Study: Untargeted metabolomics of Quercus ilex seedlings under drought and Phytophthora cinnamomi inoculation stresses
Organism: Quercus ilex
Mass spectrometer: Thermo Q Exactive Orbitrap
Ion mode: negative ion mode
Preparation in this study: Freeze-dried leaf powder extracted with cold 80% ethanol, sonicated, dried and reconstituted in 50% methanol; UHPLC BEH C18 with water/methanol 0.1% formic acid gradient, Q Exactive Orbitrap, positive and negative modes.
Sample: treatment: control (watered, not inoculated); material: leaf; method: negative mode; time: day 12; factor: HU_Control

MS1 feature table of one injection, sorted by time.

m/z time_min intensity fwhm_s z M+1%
419.228 7.14 4.0e6 3 1 24
575.195 7.14 2.2e6 4 1 25
627.265 7.14 1.6e6 8 1 38
559.200 7.15 3.2e6 5 1 31
487.216 7.15 1.8e6 3 1 29
463.218 7.15 1.6e6 3 1 25
573.180 7.15 1.1e6 3 1 34
505.192 7.15 2.4e6 3 1 26
201.113 7.15 1.6e6 3 1 11
603.190 7.16 1.8e6 3 1 29
531.114 7.16 1.7e6 6 1 26
619.333 7.16 1.2e6 4 1 33
615.244 7.16 2.0e6 3 1 34
78.959 7.17 2.2e6 25 - -
463.255 7.17 1.4e6 8 1 28
589.249 7.17 1.0e6 3 1 31
197.963 7.18 9.0e5 37 - -
795.286 7.18 7.9e5 3 - -
130.944 7.18 6.4e6 1 - -
180.973 7.18 5.3e6 46 - -
441.137 7.18 2.3e6 3 1 19
477.234 7.18 1.5e6 4 1 24
601.228 7.19 1.5e6 5 - -
643.166 7.19 1.3e6 3 1 40
223.134 7.19 1.2e6 3 - -
575.232 7.19 7.8e5 3 1 36
545.223 7.19 3.5e6 3 1 24
195.066 7.19 1.3e6 3 - -
555.223 7.19 1.0e6 3 1 29
613.211 7.19 9.3e5 3 1 24
629.185 7.20 3.8e6 3 1 30
110.976 7.20 3.6e6 15 - -
521.223 7.20 2.4e6 3 1 26
525.233 7.20 2.3e6 3 1 30
499.182 7.21 3.2e6 3 1 24
611.270 7.21 2.1e6 3 1 36
505.171 7.21 7.6e5 3 1 33
615.265 7.21 1.1e6 3 1 36
407.301 7.22 2.7e6 3 1 28
441.191 7.22 1.6e6 4 1 34
505.229 7.22 9.9e5 3 1 32
595.239 7.22 4.2e6 3 1 34
483.200 7.22 2.0e6 3 1 28
537.234 7.22 1.3e6 3 1 30
617.221 7.22 9.2e5 3 1 29
725.223 7.22 7.8e5 3 1 41
549.234 7.22 7.6e5 3 1 38
545.200 7.23 3.3e6 3 1 23
635.325 7.23 1.7e6 3 1 28
579.174 7.23 1.5e6 3 1 30
527.249 7.23 9.8e5 3 1 26
613.187 7.23 7.9e5 3 1 25
593.129 7.23 5.7e6 3 1 31
599.234 7.24 1.4e6 3 1 31
639.135 7.24 9.6e5 3 - -
707.122 7.24 9.3e5 3 1 43
113.556 7.24 8.3e5 10 - -
112.419 7.24 7.9e5 5 - -
521.202 7.25 1.4e6 3 1 26
565.249 7.25 8.4e5 4 1 34
443.228 7.25 8.1e5 5 - -
593.281 7.25 7.8e5 3 1 26
629.206 7.25 7.7e5 2 - -
685.291 7.25 7.9e5 3 - -
491.283 7.26 5.2e6 4 1 29
423.296 7.26 5.1e6 3 1 22
112.982 7.26 3.4e6 7 - -
389.181 7.26 2.0e6 3 1 23
571.218 7.26 8.3e5 4 1 37
509.241 7.26 7.9e5 6 - -
445.244 7.26 7.6e6 3 1 26
112.982 7.26 3.4e6 7 - -
513.231 7.26 2.5e6 4 1 29
415.197 7.26 1.1e6 5 1 23
216.928 7.26 8.1e5 25 - -
164.957 7.27 6.9e6 33 - -
180.973 7.27 5.9e6 6 - -
110.976 7.27 3.8e6 4 - -
289.071 7.27 1.3e6 1 - -
259.043 7.27 1.2e6 1 - -
483.185 7.27 8.0e5 7 - -
257.082 7.27 5.1e6 3 1 15
266.919 7.27 1.1e6 22 - -
371.074 7.28 4.4e6 3 1 22
577.286 7.28 3.2e6 6 1 31
507.243 7.28 2.5e6 3 1 23
373.150 7.28 2.1e6 3 - -
515.212 7.28 9.5e5 3 1 23
623.140 7.28 8.2e5 3 - -
479.213 7.29 8.4e5 3 1 25
625.286 7.29 6.2e6 3 1 33
731.250 7.29 8.6e5 3 1 35
601.228 7.30 1.9e6 3 1 42
693.249 7.30 1.1e6 3 1 36
663.263 7.30 3.3e6 3 1 36
611.270 7.31 1.4e6 3 - -
627.166 7.31 9.5e5 3 1 22
481.170 7.31 9.3e5 3 1 24
559.179 7.31 4.6e6 3 1 23
497.179 7.31 2.8e6 3 1 23
505.208 7.31 1.8e6 3 1 24
593.154 7.31 1.7e6 3 1 33
643.183 7.31 1.4e6 3 1 41
461.202 7.31 1.3e6 3 - -
579.137 7.31 8.6e5 3 1 34
535.219 7.32 1.1e6 3 1 27
407.301 7.32 3.2e6 3 1 23
243.160 7.32 1.9e6 5 1 13
531.242 7.32 1.3e6 4 1 27
475.289 7.32 1.1e6 3 1 25
405.285 7.33 7.9e6 3 1 24
473.273 7.33 2.4e6 4 1 28
463.255 7.33 1.7e6 4 1 25
463.218 7.33 1.3e6 3 - -
551.213 7.33 9.3e5 4 1 35
112.982 7.35 3.0e6 8 - -
559.200 7.35 7.1e6 5 1 26
597.291 7.35 3.3e6 3 1 36
445.207 7.35 2.2e6 4 - -
389.181 7.35 1.9e6 3 1 20
543.184 7.35 1.5e6 3 1 19
481.185 7.36 7.9e5 3 1 28
112.982 7.36 3.4e6 8 - -
78.959 7.36 2.2e6 3 - -
489.234 7.37 1.1e6 4 - -
567.243 7.37 8.5e5 3 1 34
599.213 7.37 8.5e5 3 1 30
535.275 7.38 1.3e6 4 1 29
551.119 7.38 1.3e6 3 1 31
559.179 7.39 3.1e6 3 1 25
510.218 7.39 2.0e6 3 - -
565.159 7.39 1.9e6 3 1 34
613.286 7.39 1.9e6 3 1 37
613.187 7.39 1.7e6 4 1 34
483.200 7.40 7.2e6 3 1 21
579.174 7.40 6.1e6 3 1 31
461.203 7.40 2.6e6 3 1 26
629.204 7.40 2.5e6 3 1 33
497.179 7.40 2.1e6 3 1 26
593.153 7.40 1.5e6 3 1 30
293.088 7.40 1.0e6 3 - -
481.171 7.41 1.1e6 3 1 32
643.182 7.41 8.8e5 3 - -
489.268 7.41 1.2e6 4 1 24
405.285 7.42 6.6e6 4 1 21
627.171 7.42 2.2e6 3 1 36
373.150 7.42 2.1e6 3 1 22
473.273 7.42 1.9e6 4 - -
421.280 7.42 9.1e5 4 - -
643.276 7.42 1.5e6 3 1 49
291.121 7.42 1.1e6 3 1 20
633.348 7.42 8.4e5 2 1 35
551.249 7.43 4.7e6 3 1 29
441.137 7.43 8.8e5 3 1 24
685.379 7.43 7.6e5 3 1 44
445.244 7.43 5.1e6 3 1 26
112.982 7.43 3.4e6 2 - -
321.093 7.43 1.2e6 3 - -
581.260 7.43 1.1e6 3 1 40
253.105 7.44 2.8e6 3 1 14
513.231 7.44 2.0e6 3 1 25
547.239 7.44 1.1e6 3 - -
657.182 7.44 7.9e5 3 1 38
565.249 7.45 1.2e6 3 1 29
110.976 7.45 3.8e6 4 - -
637.341 7.45 2.0e6 7 1 33
411.069 7.45 1.8e6 3 1 26
611.306 7.45 8.9e5 3 - -
113.557 7.45 8.1e5 5 - -
112.419 7.45 8.0e5 6 - -
569.354 7.46 5.3e6 7 1 31
655.333 7.46 3.1e6 3 1 41
593.130 7.46 1.3e6 3 1 37
297.076 7.46 9.1e5 3 1 19
78.959 7.46 2.0e6 5 - -
507.223 7.46 1.6e6 3 1 34
639.244 7.46 1.4e6 3 1 40
228.160 7.47 1.2e6 3 1 18
115.920 7.48 2.8e6 31 - -
477.234 7.48 1.2e6 5 1 27
559.275 7.49 1.3e6 8 1 35
589.210 7.50 1.2e6 4 1 28
521.223 7.51 6.2e6 3 1 26
577.286 7.51 5.2e6 5 1 34
479.155 7.51 1.4e6 7 1 27
645.274 7.51 1.3e6 4 1 32
267.124 7.51 2.0e6 3 - -
611.307 7.51 1.2e6 3 1 32
459.223 7.52 1.6e6 3 1 23
547.239 7.52 1.5e6 3 1 29
795.286 7.52 9.1e5 5 1 52
627.171 7.52 8.1e5 3 1 36
221.947 7.52 3.1e6 206 - -
115.920 7.52 2.7e6 4 - -
78.959 7.52 2.1e6 7 - -
537.234 7.52 1.6e6 3 1 30
301.165 7.52 8.2e5 3 1 25
567.243 7.53 1.2e6 4 1 34
749.133 7.54 2.6e6 3 1 36
501.161 7.54 2.1e6 3 1 22
